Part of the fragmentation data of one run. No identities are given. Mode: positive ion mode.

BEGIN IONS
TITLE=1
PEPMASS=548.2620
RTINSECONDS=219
110.066 100
120.077 31
129.095 73
136.071 30
158.086 31
167.085 53
169.088 52
170.084 24
215.103 26
231.087 28
240.122 74
243.123 25
244.153 40
450.222 31
END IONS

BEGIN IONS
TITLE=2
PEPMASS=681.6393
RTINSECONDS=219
110.067 19
115.080 14
129.096 26
132.073 13
159.084 100
160.086 12
170.049 8
175.111 21
186.115 14
187.077 13
439.716 9
488.260 13
522.290 9
681.640 14
END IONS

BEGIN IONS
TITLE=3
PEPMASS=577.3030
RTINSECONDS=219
104.048 25
110.066 32
120.073 27
129.095 100
136.068 31
141.097 29
157.088 27
169.088 32
169.125 25
181.090 22
183.140 42
186.115 24
201.111 34
244.155 31
END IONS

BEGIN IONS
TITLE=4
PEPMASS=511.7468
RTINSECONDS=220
110.069 29
129.099 24
130.062 17
132.077 14
136.073 38
155.078 12
157.130 15
159.088 100
175.115 33
266.120 12
269.117 18
304.154 29
417.234 27
488.272 32
END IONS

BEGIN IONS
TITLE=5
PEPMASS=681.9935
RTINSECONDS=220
110.069 32
115.083 15
129.100 35
130.062 21
132.078 19
143.078 12
159.088 100
160.092 19
175.115 20
186.119 17
187.080 16
365.186 16
425.733 14
488.272 13
END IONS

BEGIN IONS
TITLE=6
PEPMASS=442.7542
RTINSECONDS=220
110.069 67
120.079 40
129.099 100
136.071 45
140.067 35
143.116 26
147.110 34
173.125 28
185.088 25
201.118 32
228.130 38
235.110 33
262.134 34
293.155 36
END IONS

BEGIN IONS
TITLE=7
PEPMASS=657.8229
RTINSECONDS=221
129.100 20
169.094 24
186.119 44
197.086 23
212.099 16
214.114 100
217.079 14
244.089 11
245.071 17
315.124 13
329.139 15
416.253 12
458.180 10
602.311 17
END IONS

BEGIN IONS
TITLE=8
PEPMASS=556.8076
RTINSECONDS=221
110.068 31
129.100 25
136.071 14
155.080 12
156.098 10
200.134 12
201.118 100
207.119 9
228.128 10
229.113 24
237.118 20
301.180 14
343.155 10
344.139 13
END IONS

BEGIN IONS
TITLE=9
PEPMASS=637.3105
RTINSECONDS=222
102.053 12
129.102 100
130.104 10
147.113 15
185.092 12
213.086 28
216.130 10
226.118 31
234.144 21
240.134 19
244.130 22
344.127 11
624.336 10
637.318 10
END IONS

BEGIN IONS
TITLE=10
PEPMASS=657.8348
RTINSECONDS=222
129.101 55
169.095 31
186.124 34
187.105 33
197.092 31
199.142 25
201.120 39
202.085 27
214.118 100
229.117 27
244.092 26
244.131 26
416.256 28
458.178 30
END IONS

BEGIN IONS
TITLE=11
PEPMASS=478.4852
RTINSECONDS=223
102.055 7
104.052 8
120.080 18
129.102 100
130.105 10
173.092 10
185.092 8
209.091 11
213.086 23
215.138 19
226.118 24
234.145 10
240.135 15
244.130 20
END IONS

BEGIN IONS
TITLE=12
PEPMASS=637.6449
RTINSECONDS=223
110.070 15
129.101 100
130.103 11
201.087 13
213.087 42
216.097 12
226.117 25
227.103 12
234.145 14
240.131 12
244.132 21
344.127 11
355.164 14
624.339 13
END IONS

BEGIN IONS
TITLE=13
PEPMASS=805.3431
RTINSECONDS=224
153.066 43
171.075 51
227.065 97
242.113 51
245.076 96
286.103 73
296.087 45
357.143 60
379.123 57
397.135 100
415.146 91
468.171 81
486.181 58
504.195 52
END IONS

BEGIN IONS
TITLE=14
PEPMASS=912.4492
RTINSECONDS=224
129.102 12
227.065 21
245.077 13
288.117 21
316.114 100
316.151 9
317.116 15
369.141 8
387.150 58
388.152 10
486.216 18
604.363 9
718.873 10
912.453 29
END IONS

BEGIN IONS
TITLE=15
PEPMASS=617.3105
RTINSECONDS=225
115.086 16
129.102 25
143.081 19
185.128 17
203.067 16
203.139 21
231.060 39
316.149 29
344.144 100
345.148 21
373.133 25
415.182 52
477.989 17
540.005 67
END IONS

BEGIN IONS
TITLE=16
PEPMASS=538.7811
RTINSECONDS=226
102.055 7
104.052 8
129.102 100
130.086 10
147.112 10
201.086 8
213.086 21
215.138 15
216.135 10
226.118 25
240.133 18
244.128 16
260.196 10
344.126 10
END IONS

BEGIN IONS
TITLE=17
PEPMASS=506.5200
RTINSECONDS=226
102.053 33
110.071 42
129.101 100
136.076 84
147.112 29
155.080 34
156.076 27
159.091 54
175.120 33
187.104 37
197.127 39
201.122 33
202.126 29
226.154 30
END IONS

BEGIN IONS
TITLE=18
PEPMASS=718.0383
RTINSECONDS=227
129.102 100
130.086 10
147.113 12
185.091 10
209.092 9
213.086 26
226.117 35
240.133 14
244.129 25
260.196 14
344.128 18
415.164 9
544.205 15
718.038 24
END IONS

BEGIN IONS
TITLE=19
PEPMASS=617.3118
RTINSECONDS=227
120.080 30
129.102 100
141.064 31
143.081 34
201.124 32
203.065 34
231.060 51
244.128 30
316.149 37
344.143 84
415.182 44
477.986 41
540.003 54
569.254 38
END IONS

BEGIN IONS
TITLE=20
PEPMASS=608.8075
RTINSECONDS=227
101.069 24
110.071 18
129.102 43
136.072 18
146.064 25
159.079 20
175.117 33
185.128 18
200.105 21
201.120 30
255.105 24
270.107 23
445.180 25
608.807 100
END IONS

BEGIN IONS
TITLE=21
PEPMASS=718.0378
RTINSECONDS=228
129.102 100
130.105 12
147.113 10
213.086 24
216.132 10
226.117 30
227.065 8
244.129 22
258.143 8
260.197 13
344.124 13
415.162 8
544.205 14
718.039 12
END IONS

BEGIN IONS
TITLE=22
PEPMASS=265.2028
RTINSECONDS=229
100.076 12
126.090 11
140.105 11
145.102 10
171.121 9
198.156 100
205.164 14
206.172 36
207.160 38
214.168 20
215.177 12
235.174 89
244.180 19
245.183 9
END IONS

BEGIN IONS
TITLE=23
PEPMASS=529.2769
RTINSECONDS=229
120.080 37
129.103 90
136.075 31
147.113 46
155.080 48
177.102 49
187.107 92
200.138 31
214.118 34
215.102 68
244.164 100
284.122 28
329.144 38
487.353 30
END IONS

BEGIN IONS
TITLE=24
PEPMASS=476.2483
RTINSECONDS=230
120.080 100
129.101 33
136.073 17
159.089 18
181.094 23
191.117 46
199.109 16
201.122 17
219.114 18
221.125 20
244.165 44
301.184 17
388.221 27
407.213 20
END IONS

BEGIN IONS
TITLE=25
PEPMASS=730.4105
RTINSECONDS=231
129.102 57
169.099 31
181.097 37
183.148 81
195.076 29
199.108 51
211.143 53
241.080 57
282.181 62
298.138 28
342.129 100
343.133 36
360.140 45
413.166 65
END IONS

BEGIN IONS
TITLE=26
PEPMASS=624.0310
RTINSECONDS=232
393.970 3
455.985 3
475.992 3
477.987 5
540.005 13
558.014 4
622.029 100
END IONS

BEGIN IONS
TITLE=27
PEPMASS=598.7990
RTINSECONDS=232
110.071 75
120.080 57
129.103 48
136.075 100
141.066 44
143.117 84
171.111 44
175.116 64
187.071 95
209.102 58
258.109 40
308.173 43
441.267 46
474.264 43
END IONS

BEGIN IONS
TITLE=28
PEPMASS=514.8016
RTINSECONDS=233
110.072 47
120.080 100
129.102 59
136.076 35
147.114 31
157.096 34
159.073 45
177.104 33
187.107 65
215.104 30
215.136 42
244.165 52
266.109 43
272.162 30
END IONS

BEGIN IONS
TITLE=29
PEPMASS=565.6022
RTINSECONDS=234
104.053 12
129.102 100
130.085 12
147.112 16
201.087 11
213.085 36
215.137 15
226.118 33
240.132 23
244.128 19
262.139 19
344.127 13
409.207 24
537.300 10
END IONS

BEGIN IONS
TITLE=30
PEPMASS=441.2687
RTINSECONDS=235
110.070 95
120.080 33
127.086 40
129.102 100
130.063 34
136.074 31
141.100 34
159.092 48
171.111 31
173.128 39
187.107 58
199.108 31
201.123 34
244.162 53
END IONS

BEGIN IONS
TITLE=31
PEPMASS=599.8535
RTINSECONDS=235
120.080 100
143.117 68
171.112 50
175.118 16
185.092 17
255.145 21
298.176 14
441.266 62
441.768 37
492.289 13
514.801 29
515.303 17
567.332 19
599.854 87
END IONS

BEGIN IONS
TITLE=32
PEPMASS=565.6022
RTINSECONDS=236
102.055 11
120.080 10
129.102 100
147.113 14
185.091 13
209.091 14
213.087 30
215.138 11
226.118 28
240.133 30
244.129 19
262.139 14
344.126 16
409.207 18
END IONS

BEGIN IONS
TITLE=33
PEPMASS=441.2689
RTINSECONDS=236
102.056 29
110.070 48
120.080 71
129.101 100
130.048 38
166.061 27
173.127 33
175.120 54
187.107 48
201.125 26
213.089 38
215.137 29
244.163 55
337.189 26
END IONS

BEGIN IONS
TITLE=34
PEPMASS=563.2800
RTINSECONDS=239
110.071 72
129.102 37
141.065 22
159.076 100
187.070 85
209.102 81
209.137 35
215.138 22
216.095 44
237.133 40
287.134 34
308.170 47
370.169 61
441.207 29
END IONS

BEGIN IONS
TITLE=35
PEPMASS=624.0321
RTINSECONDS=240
393.969 2
455.986 2
475.992 2
477.987 4
540.005 10
558.014 4
622.029 100
624.032 2
END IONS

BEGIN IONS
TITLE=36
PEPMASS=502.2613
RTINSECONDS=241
120.080 41
129.101 100
130.086 15
147.112 27
159.076 19
185.091 19
187.069 15
207.112 29
209.092 25
213.087 26
219.080 14
226.118 55
244.128 42
260.196 14
END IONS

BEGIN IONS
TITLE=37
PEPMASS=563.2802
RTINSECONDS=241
110.071 100
129.101 86
159.075 75
187.072 79
187.107 43
201.122 42
209.103 74
209.138 67
216.097 39
237.129 51
287.133 48
308.169 50
370.168 64
441.206 61
END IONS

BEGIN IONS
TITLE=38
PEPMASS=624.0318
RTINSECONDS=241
393.969 3
415.972 2
455.986 2
475.992 3
477.988 4
540.005 13
558.015 4
622.029 100
END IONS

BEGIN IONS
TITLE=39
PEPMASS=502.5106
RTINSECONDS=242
120.080 38
129.102 100
157.130 16
187.070 18
197.169 16
200.138 24
207.109 17
209.089 17
213.086 40
215.138 16
226.119 42
235.105 17
244.127 44
341.182 18
END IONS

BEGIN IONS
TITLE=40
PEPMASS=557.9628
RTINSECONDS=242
110.071 32
120.081 70
127.087 33
129.102 100
136.076 37
155.080 32
177.102 35
187.107 49
201.123 61
215.101 30
218.149 41
226.154 73
315.201 91
329.148 36
END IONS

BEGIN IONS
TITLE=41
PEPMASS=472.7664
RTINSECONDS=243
110.070 47
112.086 27
120.079 62
129.101 100
130.083 24
143.117 34
158.099 26
169.129 43
175.120 34
183.147 39
198.131 24
217.132 26
331.209 31
428.259 34
END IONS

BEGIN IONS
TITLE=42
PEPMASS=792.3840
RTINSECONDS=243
187.106 94
215.102 58
216.107 16
329.147 12
330.128 100
331.131 31
426.191 15
427.193 13
429.199 21
487.250 27
488.265 14
577.785 15
616.298 13
744.885 14
END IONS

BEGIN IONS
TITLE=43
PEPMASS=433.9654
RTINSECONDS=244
110.071 82
119.049 25
120.081 52
130.086 16
136.075 100
137.079 14
147.112 16
162.102 12
166.060 11
195.086 18
207.122 20
225.097 12
235.117 27
285.131 12
END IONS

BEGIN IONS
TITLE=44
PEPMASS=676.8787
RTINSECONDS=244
129.101 58
147.111 58
183.111 38
185.163 100
187.069 36
199.106 35
201.121 80
213.086 39
213.160 61
215.139 37
227.100 40
243.141 39
342.199 55
473.281 59
END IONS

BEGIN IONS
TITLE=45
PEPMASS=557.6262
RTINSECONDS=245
110.070 57
120.080 50
127.085 35
129.102 100
133.059 38
136.075 92
141.101 29
159.090 33
175.116 44
187.108 42
187.144 43
200.139 29
201.122 88
244.093 38
END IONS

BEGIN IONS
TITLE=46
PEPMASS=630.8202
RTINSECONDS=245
110.071 55
120.082 54
129.102 100
130.062 28
136.075 32
147.111 41
185.092 33
187.107 40
188.070 36
199.180 38
201.123 54
213.086 57
227.103 37
270.112 33
END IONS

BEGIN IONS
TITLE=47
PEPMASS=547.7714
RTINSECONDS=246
120.080 20
129.101 80
136.075 36
141.101 15
145.060 31
173.055 57
186.123 36
201.123 20
235.142 27
288.082 100
331.174 13
349.182 22
401.167 16
462.271 18
END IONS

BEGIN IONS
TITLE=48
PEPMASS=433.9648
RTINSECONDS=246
110.071 100
120.080 44
129.103 15
130.085 13
136.075 72
147.113 12
162.104 13
166.061 13
181.108 12
195.088 14
201.121 15
207.122 11
235.117 17
255.145 14
END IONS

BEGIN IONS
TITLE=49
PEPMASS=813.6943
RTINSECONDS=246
173.092 31
175.071 30
185.054 27
203.065 25
255.145 26
258.106 28
268.090 47
286.101 100
304.113 35
343.209 56
357.139 75
375.150 41
458.236 38
701.319 42
END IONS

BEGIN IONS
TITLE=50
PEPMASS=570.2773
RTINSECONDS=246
120.080 23
129.102 100
130.050 14
144.101 24
185.091 15
201.086 15
213.086 31
226.119 34
240.134 26
244.128 19
276.155 22
344.127 16
423.223 23
424.228 14
END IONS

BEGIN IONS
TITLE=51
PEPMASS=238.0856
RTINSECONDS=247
105.068 14
107.083 61
119.083 15
130.064 15
134.094 100
135.097 18
145.086 66
146.092 32
149.039 32
151.055 16
158.093 26
175.054 14
192.080 25
238.085 23
END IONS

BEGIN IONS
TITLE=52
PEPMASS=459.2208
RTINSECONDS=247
110.069 100
120.079 54
130.083 15
136.073 83
147.110 13
166.058 22
174.088 13
192.098 13
207.119 19
235.114 36
237.119 52
257.135 15
285.129 12
400.154 15
END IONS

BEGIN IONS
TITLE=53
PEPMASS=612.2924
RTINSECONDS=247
110.069 28
120.079 15
129.100 6
136.073 15
147.110 8
166.058 11
192.098 7
207.120 9
235.114 28
237.119 100
238.122 15
246.177 6
265.113 24
589.319 7
END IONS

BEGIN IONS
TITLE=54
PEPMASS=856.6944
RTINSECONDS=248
129.100 19
217.078 20
227.062 18
238.086 24
245.071 30
255.139 19
332.103 24
343.202 41
379.115 24
397.126 42
468.164 20
486.170 29
622.018 100
630.264 23
END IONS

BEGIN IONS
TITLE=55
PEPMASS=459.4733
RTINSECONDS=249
110.070 100
120.079 43
130.084 9
136.073 80
147.110 11
166.058 15
192.098 12
195.084 9
207.120 12
235.114 33
237.120 40
257.135 15
285.130 10
400.154 10
END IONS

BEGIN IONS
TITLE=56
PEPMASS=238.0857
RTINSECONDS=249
107.084 47
119.083 14
130.063 12
134.094 100
135.097 13
144.078 12
145.086 61
146.093 27
149.039 28
151.054 15
158.093 27
175.054 15
192.080 17
238.085 21
END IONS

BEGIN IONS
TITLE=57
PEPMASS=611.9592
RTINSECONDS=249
110.069 29
120.078 16
129.099 8
130.083 7
136.073 17
147.110 8
166.058 11
192.098 7
207.120 12
235.115 27
237.119 100
238.122 14
257.135 6
265.113 20
END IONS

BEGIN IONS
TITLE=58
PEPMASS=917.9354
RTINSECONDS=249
110.069 38
166.059 16
207.120 16
235.114 49
237.119 80
265.114 85
589.317 23
663.322 27
711.848 46
712.345 44
712.852 28
726.374 17
785.380 17
917.936 100
END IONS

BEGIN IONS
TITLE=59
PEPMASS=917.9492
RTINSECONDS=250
207.122 41
235.119 43
237.121 100
238.126 26
246.175 22
265.118 93
551.221 20
589.765 23
663.331 29
711.859 54
712.358 39
712.862 29
785.385 21
917.950 74
END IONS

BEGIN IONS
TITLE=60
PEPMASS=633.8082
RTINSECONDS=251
120.081 100
121.083 13
129.102 16
159.091 27
175.119 36
235.108 14
261.123 17
263.102 32
376.148 9
389.213 17
446.236 9
517.307 22
577.284 9
633.808 27
END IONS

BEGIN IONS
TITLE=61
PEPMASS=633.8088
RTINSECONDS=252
120.080 100
121.084 10
129.102 19
159.091 33
175.118 38
235.108 11
261.123 15
263.101 32
290.146 12
298.154 9
376.149 11
389.212 20
517.309 22
633.807 34
END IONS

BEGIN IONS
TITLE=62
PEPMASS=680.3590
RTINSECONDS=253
110.071 32
120.081 47
129.102 100
136.075 42
155.080 30
173.089 28
175.117 29
181.097 30
185.092 33
201.122 29
231.095 29
240.134 39
256.162 32
268.165 31
END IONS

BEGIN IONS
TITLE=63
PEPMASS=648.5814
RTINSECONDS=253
110.070 33
120.079 38
129.103 40
157.133 100
158.134 22
159.090 36
185.091 27
185.128 97
186.087 18
188.070 56
213.087 40
235.117 18
240.132 18
493.719 23
END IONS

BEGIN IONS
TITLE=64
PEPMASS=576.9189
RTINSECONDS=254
129.101 41
157.133 54
185.054 74
185.127 91
185.164 38
201.123 42
203.066 57
213.160 33
231.059 53
256.164 100
344.145 56
369.124 72
415.181 61
486.218 67
END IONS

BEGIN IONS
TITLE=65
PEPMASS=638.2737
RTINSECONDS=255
129.102 34
143.081 38
157.133 46
171.148 47
185.055 62
185.127 72
185.164 58
203.065 54
231.061 100
256.165 80
344.144 77
415.181 35
426.148 41
486.217 33
END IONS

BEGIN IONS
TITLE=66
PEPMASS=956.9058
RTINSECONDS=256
185.129 21
256.166 22
300.154 14
316.150 19
344.144 63
345.146 14
415.181 73
416.187 14
458.223 28
486.219 100
487.216 15
599.303 48
698.367 23
956.903 19
END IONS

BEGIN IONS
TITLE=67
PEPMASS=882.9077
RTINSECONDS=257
120.080 93
199.070 35
217.081 53
244.165 58
284.123 28
320.123 100
346.139 42
403.161 26
415.230 44
518.186 81
536.193 34
546.267 54
621.286 25
631.269 35
END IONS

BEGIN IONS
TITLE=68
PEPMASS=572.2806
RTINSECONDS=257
110.070 43
129.103 27
156.099 12
159.076 14
185.089 12
187.107 8
201.123 100
213.086 27
215.101 8
226.153 8
229.117 13
244.165 24
251.149 8
427.182 12
END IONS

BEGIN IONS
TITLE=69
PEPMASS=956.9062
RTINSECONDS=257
211.146 28
231.061 39
256.166 33
316.151 33
344.143 56
373.134 30
415.183 84
416.189 23
468.203 24
486.218 100
487.222 32
599.302 34
698.368 26
956.910 29
END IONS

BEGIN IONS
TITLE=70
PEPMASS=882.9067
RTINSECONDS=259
120.080 100
129.101 66
199.071 45
217.080 49
229.122 44
229.155 38
244.166 75
320.125 39
346.141 51
405.214 38
415.229 41
518.188 52
546.265 43
649.291 35
END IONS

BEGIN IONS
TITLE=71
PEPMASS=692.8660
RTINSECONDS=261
110.070 21
120.080 22
129.101 96
147.113 22
157.133 100
169.060 21
185.127 65
186.087 49
187.103 26
201.086 21
201.119 19
226.155 54
300.128 25
313.147 23
END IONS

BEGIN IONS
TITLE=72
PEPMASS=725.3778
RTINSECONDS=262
110.069 46
129.103 58
136.076 40
183.112 53
183.147 80
195.111 68
200.138 100
228.132 61
235.108 40
325.185 74
579.615 48
579.954 59
722.834 42
723.357 44
END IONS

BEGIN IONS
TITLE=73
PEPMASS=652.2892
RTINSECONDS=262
110.072 63
120.080 35
129.102 72
136.077 50
157.135 100
183.149 44
185.126 100
185.165 45
186.089 47
231.097 42
244.164 68
259.092 38
283.099 36
484.324 42
END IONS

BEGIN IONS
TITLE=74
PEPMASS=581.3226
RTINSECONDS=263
110.071 13
129.103 28
136.075 42
159.091 17
175.118 13
183.148 19
185.164 91
187.108 12
200.141 13
213.158 100
214.162 19
256.143 22
284.139 16
344.181 24
END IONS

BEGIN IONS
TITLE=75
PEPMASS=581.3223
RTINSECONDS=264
129.102 23
136.075 43
159.092 23
175.118 26
185.164 100
186.167 13
213.159 89
214.163 13
235.142 13
256.143 20
284.137 19
312.228 28
344.181 33
404.222 13
END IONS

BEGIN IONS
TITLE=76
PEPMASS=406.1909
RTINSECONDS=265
101.070 16
110.071 100
120.080 40
136.075 92
166.061 37
174.090 33
192.102 40
207.124 24
235.118 58
237.123 79
238.124 18
303.144 55
382.184 17
400.197 17
END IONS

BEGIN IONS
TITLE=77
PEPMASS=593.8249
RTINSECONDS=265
110.070 81
120.080 64
129.102 57
130.085 43
136.075 57
143.117 80
169.098 53
185.092 58
187.109 59
197.125 42
201.124 40
233.127 53
244.164 100
341.182 38
END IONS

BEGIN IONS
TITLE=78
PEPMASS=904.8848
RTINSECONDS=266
144.064 32
172.060 100
231.097 39
241.081 34
259.091 53
301.102 94
430.143 70
513.180 33
531.195 38
596.218 58
614.227 50
685.264 67
686.268 33
894.341 53
END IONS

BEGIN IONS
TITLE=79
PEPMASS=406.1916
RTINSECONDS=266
110.071 52
120.080 100
121.084 20
136.075 54
166.060 20
175.118 21
192.101 25
193.098 18
207.121 27
235.118 38
237.124 40
257.138 16
303.144 30
400.194 25
END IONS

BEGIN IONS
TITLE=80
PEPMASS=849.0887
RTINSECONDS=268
169.133 24
171.111 18
187.110 20
227.100 16
270.180 28
301.186 26
312.153 23
359.202 100
360.203 16
371.226 16
399.221 20
458.268 23
621.326 18
735.372 30
END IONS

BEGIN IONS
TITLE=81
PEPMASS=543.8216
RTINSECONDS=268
110.071 32
120.079 42
129.102 67
130.085 22
136.076 28
159.090 20
185.163 100
186.168 20
213.088 29
213.158 25
215.141 21
229.117 30
258.143 20
316.149 37
END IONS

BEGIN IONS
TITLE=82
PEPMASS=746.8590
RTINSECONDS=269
129.102 17
185.128 14
201.123 99
202.126 15
229.118 79
230.122 12
256.165 24
300.155 100
301.157 15
371.190 82
372.195 18
438.181 16
484.274 23
582.232 12
END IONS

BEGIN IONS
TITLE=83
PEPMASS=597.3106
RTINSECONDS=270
120.080 29
129.102 100
130.085 36
136.075 43
147.112 52
155.081 36
185.163 26
187.106 25
195.077 25
201.122 35
213.088 51
218.149 44
241.079 38
369.143 26
END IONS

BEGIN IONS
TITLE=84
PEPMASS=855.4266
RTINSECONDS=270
129.102 73
213.086 62
229.115 40
237.123 69
265.119 75
415.179 56
426.195 50
430.229 38
487.250 62
577.787 100
578.287 64
578.794 47
616.292 43
853.401 45
END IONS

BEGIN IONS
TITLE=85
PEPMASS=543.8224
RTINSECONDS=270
110.072 31
120.080 47
129.103 100
136.075 36
175.120 66
183.113 31
185.162 58
187.108 35
229.115 43
231.112 36
255.142 33
256.087 31
460.272 30
540.271 30
END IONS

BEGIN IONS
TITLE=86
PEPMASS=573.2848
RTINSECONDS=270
110.071 80
120.079 51
129.102 68
136.075 64
147.114 34
171.075 86
201.122 50
212.102 71
213.087 57
219.078 37
235.116 40
237.122 100
238.122 39
283.138 33
END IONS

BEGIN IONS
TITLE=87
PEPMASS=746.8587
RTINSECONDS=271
129.101 16
201.122 100
202.124 13
229.117 70
230.121 17
250.121 19
256.166 18
284.159 16
300.154 93
301.158 18
371.191 67
372.197 14
484.274 27
583.343 13
END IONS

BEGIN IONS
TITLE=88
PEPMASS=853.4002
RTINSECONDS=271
110.070 24
120.081 29
213.085 20
228.133 24
235.118 29
237.122 100
238.125 20
265.117 53
266.116 24
487.250 23
577.790 26
647.805 21
843.427 25
853.403 40
END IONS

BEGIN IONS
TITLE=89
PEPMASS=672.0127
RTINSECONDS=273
120.080 39
129.103 97
159.092 54
169.133 39
173.128 100
187.110 65
200.137 40
201.122 82
226.116 44
228.132 49
229.152 56
244.164 64
245.167 44
330.167 36
END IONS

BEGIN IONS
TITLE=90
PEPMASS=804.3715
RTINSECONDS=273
185.128 18
231.060 31
250.121 21
256.165 28
316.149 21
344.144 100
373.134 24
415.181 75
438.181 19
458.224 18
486.217 95
487.220 23
599.301 36
698.370 17
END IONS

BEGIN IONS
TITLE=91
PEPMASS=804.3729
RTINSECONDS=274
185.128 16
231.060 40
256.164 27
316.150 20
344.144 100
371.190 16
373.133 24
415.181 78
416.183 17
438.182 18
458.223 17
486.218 73
487.221 20
599.301 33
END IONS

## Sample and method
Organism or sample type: Homo sapiens
MS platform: maXis
Sample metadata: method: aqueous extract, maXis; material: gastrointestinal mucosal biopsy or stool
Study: Human dataset
Tags: Human, Gastrointestinal tract
